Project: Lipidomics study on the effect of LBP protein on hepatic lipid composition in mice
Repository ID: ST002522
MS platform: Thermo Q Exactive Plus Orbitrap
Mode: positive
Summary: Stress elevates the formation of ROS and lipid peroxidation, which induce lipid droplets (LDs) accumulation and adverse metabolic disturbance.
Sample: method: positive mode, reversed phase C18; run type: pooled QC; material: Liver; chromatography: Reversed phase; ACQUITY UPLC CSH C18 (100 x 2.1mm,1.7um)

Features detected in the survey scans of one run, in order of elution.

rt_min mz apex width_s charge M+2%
15.06 936.7589 7.2e6 9 1 -
15.06 908.7893 3.7e6 10 1 -
15.06 712.6441 2.5e6 8 1 -
15.06 636.6643 2.1e6 4 1 -
15.06 366.7453 2.1e6 9 2 -
15.06 235.9426 1.8e6 11 - -
15.06 337.2726 1.3e6 16 - -
15.06 367.0099 9.0e5 11 - -
15.06 366.7591 8.9e5 13 - -
15.06 957.7636 8.8e5 14 - -
15.08 962.7722 4.1e6 7 1 -
15.08 366.9961 1.8e6 10 - -
15.08 617.5133 1.4e6 16 - -
15.08 618.5171 9.9e5 6 - -
15.08 822.7524 8.8e5 12 - -
15.10 980.7689 6.9e6 5 1 25
15.10 913.7664 6.2e6 9 - -
15.10 928.7378 3.9e6 6 1 -
15.12 878.7218 1.3e7 11 1 -
15.12 1076.8623 6.6e6 5 1 -
15.12 977.8340 5.7e6 6 - -
15.12 248.1883 4.9e6 5 - -
15.12 1062.8489 4.6e6 5 1 -
15.12 248.4391 3.5e6 5 - -
15.12 997.7239 3.1e6 5 1 -
15.12 892.8401 2.8e6 16 - -
15.12 223.1875 2.8e6 6 - -
15.12 248.1965 2.7e6 5 - -
15.12 892.6334 2.6e6 12 - -
15.12 248.4471 2.0e6 6 - -
15.12 595.4714 1.7e6 8 - -
15.12 1034.8105 1.5e6 6 - -
15.12 523.4497 1.2e6 12 - -
15.12 223.6830 9.1e5 11 - -
15.14 848.7673 7.7e6 7 1 26
15.14 964.7892 4.8e6 15 1 -
15.14 834.7546 4.5e6 5 1 -
15.14 1042.7865 4.3e6 5 1 -
15.14 808.7008 3.3e6 6 - -
15.14 923.7849 2.4e6 29 - -
15.14 491.4083 2.0e6 6 - -
15.14 467.4088 1.4e6 4 - -
15.14 963.6811 1.3e6 11 1 -
15.14 661.6678 1.3e6 4 - -
15.14 769.6303 1.2e6 5 - -
15.14 1022.8709 1.1e6 5 - -
15.16 1026.8481 7.3e6 10 1 29
15.16 1012.8340 5.9e6 10 1 23
15.16 678.6751 5.0e6 5 1 -
15.16 235.6843 4.4e6 11 2 -
15.16 235.9351 3.2e6 11 - -
15.16 947.7077 3.0e6 15 1 -
15.16 235.6919 2.5e6 11 2 -
15.16 984.7899 1.9e6 8 - -
15.16 216.6834 1.6e6 13 - -
15.16 983.7815 1.6e6 8 - -
15.16 569.4547 1.2e6 8 - -
15.17 828.7062 1.7e7 12 1 -
15.17 533.5256 1.4e7 5 1 5
15.17 1018.7845 1.4e7 10 1 -
15.17 914.7771 1.3e7 8 1 -
15.17 904.7373 1.0e7 17 1 -
15.17 625.5185 5.3e6 11 - -
15.17 860.7717 4.5e6 17 1 -
15.17 1517.0174 4.5e6 12 1 -
15.17 936.8049 4.1e6 11 1 -
15.17 800.7468 3.6e6 4 1 -
15.17 216.6768 2.7e6 11 - -
15.17 216.9281 1.6e6 20 - -
15.17 598.4911 1.1e6 9 - -
15.17 851.6915 9.8e5 9 - -
15.19 834.7153 6.9e6 9 1 -
15.19 875.7871 5.2e6 17 - -
15.19 1475.9904 5.1e6 9 1 55
15.19 798.6740 2.7e6 4 - -
15.21 1499.9880 1.6e6 11 - -
15.21 986.8153 1.5e6 9 - -
15.23 1156.3391 1.4e7 5 1 -
15.23 1155.3250 5.7e6 5 - -
15.23 934.7446 4.4e6 6 1 -
15.23 1170.3419 3.1e6 6 1 70
15.23 626.5218 2.7e6 11 - -
15.23 282.3245 1.9e6 4 - -
15.23 987.8175 1.8e6 7 - -
15.23 913.6652 1.5e6 16 - -
15.23 908.7763 1.3e6 5 - -
15.23 229.4319 1.1e6 4 - -
15.23 358.3670 9.5e5 10 - -
15.25 802.6901 1.3e7 8 1 -
15.25 900.8000 1.3e7 9 1 22
15.25 886.7862 1.1e7 7 1 -
15.25 204.1731 4.8e6 8 - -
15.25 519.4399 4.4e6 6 1 -
15.25 204.1792 3.6e6 7 - -
15.25 960.7600 3.2e6 5 - -
15.25 873.7683 3.0e6 22 - -
15.25 871.6754 2.8e6 18 - -
15.25 204.4241 2.7e6 9 - -
15.25 630.6172 2.7e6 4 - -
15.25 799.6790 2.7e6 5 - -
15.25 921.6899 2.4e6 6 1 -
15.25 858.7505 2.0e6 10 - -
15.25 204.4299 1.7e6 5 - -
15.25 837.6360 1.7e6 5 - -
15.25 1456.0059 1.4e6 9 - -
15.25 1520.0339 1.4e6 16 - -
15.25 899.7021 1.3e6 10 - -
15.25 875.7101 1.3e6 11 - -
15.26 852.7055 1.1e7 7 1 -
15.26 821.6621 5.3e6 9 1 -
15.26 895.6735 1.5e6 4 - -
15.28 930.7528 1.3e7 6 1 -
15.28 874.7831 9.2e6 17 - -
15.28 795.6467 2.1e6 15 - -
15.28 933.7634 1.9e6 12 - -
15.30 1519.0280 2.8e6 16 - -
15.30 545.4556 2.6e6 13 - -
15.32 954.7517 1.4e7 4 1 -
15.32 301.2213 3.6e6 7 - -
15.32 939.6827 2.1e6 9 1 -
15.34 1002.8477 1.4e7 13 1 -
15.34 923.7075 1.1e7 7 1 28
15.34 988.8337 9.6e6 7 1 27
15.34 918.8603 5.2e6 5 - -
15.34 845.6655 4.9e6 5 1 -
15.34 910.7892 4.6e6 6 1 -
15.34 980.7694 3.1e6 7 - -
15.34 210.1733 2.5e6 6 - -
15.34 621.4868 2.3e6 7 - -
15.34 982.7774 2.0e6 6 - -
15.34 210.4243 1.9e6 8 - -
15.34 1416.9868 1.8e6 9 - -
15.34 210.1790 1.7e6 10 - -
15.34 823.6704 1.4e6 10 - -
15.34 761.5874 1.1e6 30 - -
15.36 973.7255 9.9e6 4 1 -
15.36 860.7300 8.8e6 6 1 -
15.36 1022.8151 7.7e6 5 1 -
15.36 1052.8623 7.1e6 5 1 -
15.36 242.1883 6.4e6 5 - -
15.36 1038.8488 5.6e6 5 1 -
15.36 242.4392 4.2e6 5 - -
15.36 242.1962 3.9e6 4 - -
15.36 623.5030 3.6e6 7 1 -
15.36 242.4468 2.2e6 5 - -
15.36 807.5711 1.7e6 6 - -
15.36 230.1928 1.3e6 7 - -
15.37 864.7624 7.6e6 8 1 -
15.37 1044.7986 6.6e6 5 1 36
15.37 847.6772 4.3e6 9 1 -
15.37 752.6750 3.7e6 4 1 -
15.37 944.8205 2.2e6 4 - -
15.37 631.6208 1.9e6 6 - -
15.37 825.6928 1.5e6 10 - -
15.37 863.6521 1.1e6 8 - -
15.39 1443.0034 1.4e7 7 1 45
15.39 926.8140 1.0e7 9 1 18
15.39 912.8030 7.7e6 7 1 -
15.39 1019.7898 4.6e6 5 - -
15.39 210.6832 2.7e6 17 - -
15.41 880.7374 1.4e7 22 - -
15.41 1026.8491 4.2e6 5 - -
15.41 1425.9794 4.1e6 6 1 -
15.41 899.7823 3.9e6 10 - -
15.41 211.1794 8.9e5 7 - -
15.42 952.8309 1.5e7 7 1 22
15.42 916.7941 1.3e7 9 1 -
15.42 938.8176 1.1e7 8 1 -
15.42 976.8309 7.7e6 7 - -
15.42 873.6929 7.7e6 6 - -
15.42 217.1876 6.3e6 6 2 -
15.42 217.4316 6.2e6 6 - -
15.42 897.6944 6.0e6 7 1 -
15.42 962.8172 5.9e6 7 1 -
15.42 223.1808 5.8e6 6 - -
15.42 571.4711 5.2e6 6 1 -
15.42 851.7114 4.3e6 4 - -
15.42 547.4712 4.2e6 8 1 -
15.42 223.1878 3.9e6 6 - -
15.42 223.4316 3.5e6 6 - -
15.42 223.4383 2.4e6 6 - -
15.42 875.7021 2.1e6 6 - -
15.42 889.6667 2.1e6 4 - -
15.42 217.6830 1.7e6 6 - -
15.42 577.5169 1.4e6 26 - -
15.44 217.4383 3.6e6 6 - -
15.45 1451.9912 1.4e7 9 1 35
15.45 229.6845 9.2e6 13 2 -
15.45 602.5223 8.4e6 9 1 -
15.45 575.5019 5.9e6 8 1 -
15.45 229.9354 5.8e6 18 - -
15.45 229.6918 5.8e6 13 - -
15.45 229.9425 3.9e6 7 - -
15.45 1473.9715 2.5e6 18 1 -
15.47 1020.8005 1.3e7 5 1 -
15.47 966.7537 6.1e6 4 1 -
15.47 969.8295 2.6e6 6 - -
15.47 210.1330 1.4e6 24 - -
15.49 223.6847 1.5e7 16 - -
15.49 269.2258 1.2e7 7 1 -
15.49 965.8360 9.4e6 16 1 -
15.49 223.9356 9.3e6 16 - -
15.49 597.4880 8.5e6 10 1 -
15.49 223.6916 8.5e6 6 2 -
15.49 1495.0324 7.8e6 17 1 47
15.49 877.7262 5.6e6 12 - -
15.49 223.9425 4.9e6 10 - -
15.49 942.8034 2.4e6 16 - -
15.52 1014.8485 1.6e7 5 1 38
15.52 949.7237 1.5e7 6 1 -
15.52 236.1963 1.1e7 5 2 -
15.52 945.6583 1.0e7 5 - -
15.52 945.8838 9.9e6 5 - -
15.52 236.4471 7.7e6 5 - -
15.52 301.2308 6.5e6 9 - -
15.52 945.6811 5.2e6 5 - -
15.52 647.5033 4.9e6 7 - -
15.52 986.8056 4.1e6 5 - -
15.52 965.6989 2.8e6 9 - -
15.52 627.5351 2.5e6 7 - -
15.54 881.7420 1.1e7 5 - -
15.54 930.7526 7.9e6 5 - -
15.54 1000.8302 7.0e6 6 1 -
15.54 927.7406 4.6e6 5 - -
15.54 985.7969 3.9e6 6 - -
15.56 938.7754 3.8e6 13 - -
15.56 1478.0059 2.5e6 17 1 -
15.56 1498.0467 2.0e6 7 - -
15.58 964.8335 1.7e7 12 - -
15.58 1231.3575 9.3e6 3 1 -
15.60 956.7680 9.4e6 7 1 -
15.60 973.7254 7.7e6 4 1 -
15.60 1052.8628 7.4e6 4 - -
15.60 1038.8466 5.5e6 4 - -
15.60 982.7830 4.0e6 6 - -
15.60 242.1963 3.7e6 4 - -
15.60 242.4471 2.5e6 4 - -
15.62 938.8201 9.3e6 7 - -
15.62 242.1886 8.7e6 4 2 -
15.62 1022.8139 6.9e6 11 - -
15.62 863.6907 6.8e6 4 - -
15.62 242.4396 5.9e6 4 - -
15.62 954.8388 3.8e6 7 - -
15.62 810.5995 1.9e6 6 - -
15.63 952.8298 1.5e7 8 - -
15.63 890.7779 1.3e7 7 - -
15.63 217.1810 1.0e7 7 2 -
15.63 217.4319 6.4e6 7 - -
15.63 851.7107 3.0e6 7 1 -
15.64 898.7713 1.5e7 20 - -
15.64 740.6750 9.9e6 5 1 -
15.64 916.7921 8.2e6 6 - -
15.64 873.6935 7.2e6 8 1 -
15.64 926.8152 6.5e6 6 - -
15.64 975.7362 3.1e6 7 - -
15.64 913.8074 2.3e6 7 - -
15.66 894.8355 5.5e6 12 - -
15.66 847.6777 4.4e6 4 - -
15.66 210.6774 4.4e6 7 - -
15.66 850.7836 3.5e6 5 - -
15.66 210.9283 2.7e6 6 - -
15.66 911.7900 1.4e6 5 - -
15.68 899.7089 1.1e7 7 1 27
15.68 832.7296 7.5e6 12 1 -
15.68 806.5673 3.5e6 6 - -
15.68 577.5163 2.5e6 12 - -
15.70 862.7876 8.7e6 6 1 -
15.70 836.7314 5.3e6 5 1 -
15.70 879.8173 2.1e6 8 - -
15.71 876.8002 1.2e7 6 1 -
15.71 519.4398 1.1e7 5 - -
15.71 951.7379 6.6e6 8 - -
15.71 495.4401 5.9e6 5 - -
15.71 797.6614 5.2e6 5 - -
15.71 1016.8637 4.0e6 5 - -
15.73 230.4393 1.6e7 6 - -
15.73 925.7232 1.5e7 7 1 25
15.73 990.8494 1.1e7 7 1 31
15.73 921.8795 8.9e6 4 - -
15.73 975.8180 8.9e6 6 1 -
15.73 903.7420 5.9e6 8 - -
15.73 236.6921 5.8e6 6 - -
15.73 521.4561 5.0e6 8 - -
15.73 859.7496 4.1e6 14 - -
15.73 236.9433 3.6e6 6 - -
15.73 824.6799 3.4e6 4 - -
15.73 236.6996 2.2e6 4 - -
15.73 236.9501 2.2e6 5 - -
15.73 649.5182 1.9e6 4 - -
15.75 1004.8629 1.6e7 6 1 23
15.75 230.1959 1.4e7 6 2 -
15.75 230.4466 9.3e6 6 - -
15.75 204.6772 7.8e6 6 - -
15.75 204.6833 4.9e6 6 - -
15.75 204.9283 4.6e6 7 - -
15.75 961.7957 3.6e6 9 - -
15.75 204.9340 3.0e6 6 - -
15.75 624.5069 2.6e6 14 - -
15.76 862.7456 9.6e6 6 1 -
15.76 902.8153 8.9e6 6 1 -
15.76 888.8040 7.1e6 8 1 -
15.76 892.7927 6.3e6 6 1 -
15.76 1722.4577 2.9e6 11 - -
15.76 866.7758 1.4e6 5 - -
15.78 1472.0368 9.8e6 7 1 -
15.78 958.7830 6.8e6 7 1 -
15.78 1023.8200 4.4e6 22 1 -
15.78 545.4555 3.9e6 7 - -
15.78 1445.0145 3.2e6 7 1 -
15.79 211.1811 1.5e7 7 2 -
15.79 928.8304 1.2e7 7 1 21
15.79 914.8164 9.4e6 6 1 -
15.79 211.1875 7.3e6 9 - -
15.79 211.4383 4.1e6 7 - -
15.79 242.6928 4.0e6 4 - -
15.79 1646.4331 3.3e6 6 - -
15.79 975.7397 3.0e6 4 - -
15.79 1455.0104 2.5e6 8 - -
15.79 918.8038 2.5e6 7 - -
15.79 274.2733 2.4e6 45 - -
15.81 547.4710 1.1e7 9 1 -
15.81 211.4319 8.8e6 7 - -
15.81 236.1886 7.0e6 4 - -
15.81 827.7104 6.8e6 8 1 -
15.81 1671.4360 4.1e6 9 1 -
15.83 954.8465 1.6e7 6 1 -
15.83 217.9357 1.5e7 5 - -
15.83 217.6916 1.3e7 8 - -
15.83 875.7080 1.1e7 4 1 -
15.83 941.8335 9.9e6 4 - -
15.83 853.7244 9.2e6 4 1 -
15.83 217.9424 8.4e6 8 - -
15.83 871.6561 7.2e6 6 - -
15.83 849.6925 6.0e6 7 1 -
15.83 901.7978 4.4e6 5 - -
15.83 1748.4707 2.7e6 6 - -
15.85 269.2258 1.5e7 4 - -
15.85 1723.4706 8.1e6 5 1 35
15.85 1697.4540 6.6e6 6 1 -
15.88 879.7416 1.6e7 5 1 -
15.88 966.8464 1.6e7 6 1 30
15.88 224.4463 1.6e7 5 - -
15.88 901.7229 1.1e7 6 1 -
15.88 1749.4853 6.1e6 13 1 -
15.88 1775.4976 5.1e6 5 - -
15.88 571.4712 5.0e6 4 - -
15.88 953.8335 4.9e6 4 - -
15.90 914.7783 8.9e6 5 1 -
15.90 549.4862 3.8e6 7 - -
15.93 990.8476 1.6e7 4 1 -
15.93 921.6625 1.5e7 5 - -
15.93 903.7399 7.4e6 6 1 -
15.93 1773.4859 2.6e6 9 - -
15.93 758.5686 1.7e6 9 - -
15.95 236.6923 1.7e7 6 - -
15.95 230.4465 1.3e7 7 - -
15.95 236.9432 1.2e7 6 - -
15.95 925.7239 9.7e6 6 1 -
15.95 236.6999 8.7e6 5 - -
15.95 647.5027 8.0e6 4 - -
15.95 1030.8772 7.6e6 10 1 -
15.95 1016.8637 6.8e6 8 1 -
15.95 236.9506 6.0e6 6 - -
15.95 951.8032 4.9e6 4 - -
15.98 956.8511 4.5e6 10 - -
15.98 218.1927 2.9e6 15 - -
15.99 597.4872 7.8e6 10 1 -
15.99 1751.4915 3.5e6 14 - -
16.01 940.8326 1.2e7 9 - -
16.01 1471.0312 3.1e6 6 - -
16.02 951.7395 5.9e6 9 1 -
16.04 958.7826 6.5e6 5 - -
16.04 929.8335 6.2e6 5 - -
16.04 942.8414 5.1e6 6 - -
16.04 214.6852 3.8e6 5 - -
16.06 912.7975 1.1e7 5 - -
16.06 1024.8303 4.5e6 11 - -
16.06 211.1816 3.2e6 5 - -
16.08 1032.8925 4.8e6 5 1 -
16.08 953.7528 4.0e6 5 - -
16.10 1006.8787 1.4e7 7 1 -
16.10 927.7387 1.0e7 7 1 -
16.10 237.1962 6.7e6 6 - -
16.10 937.7952 6.7e6 14 1 -
16.10 625.5177 4.9e6 11 - -
16.10 237.4473 4.7e6 6 - -
16.10 237.2034 3.3e6 6 - -
16.11 230.6998 1.5e7 9 2 -
16.11 992.8637 1.3e7 5 1 -
16.11 230.9505 9.9e6 7 - -
16.11 905.7563 6.6e6 7 1 -
16.13 896.6865 1.2e7 7 - -
16.13 623.5033 7.4e6 7 - -
16.13 901.7883 4.4e6 10 - -
16.13 963.8107 3.5e6 6 - -
16.15 960.7989 1.6e7 4 1 -
16.17 205.1814 1.5e7 5 - -
16.18 916.8322 1.7e7 4 - -
16.18 211.6916 1.6e7 4 - -
16.18 851.7084 1.1e7 4 - -
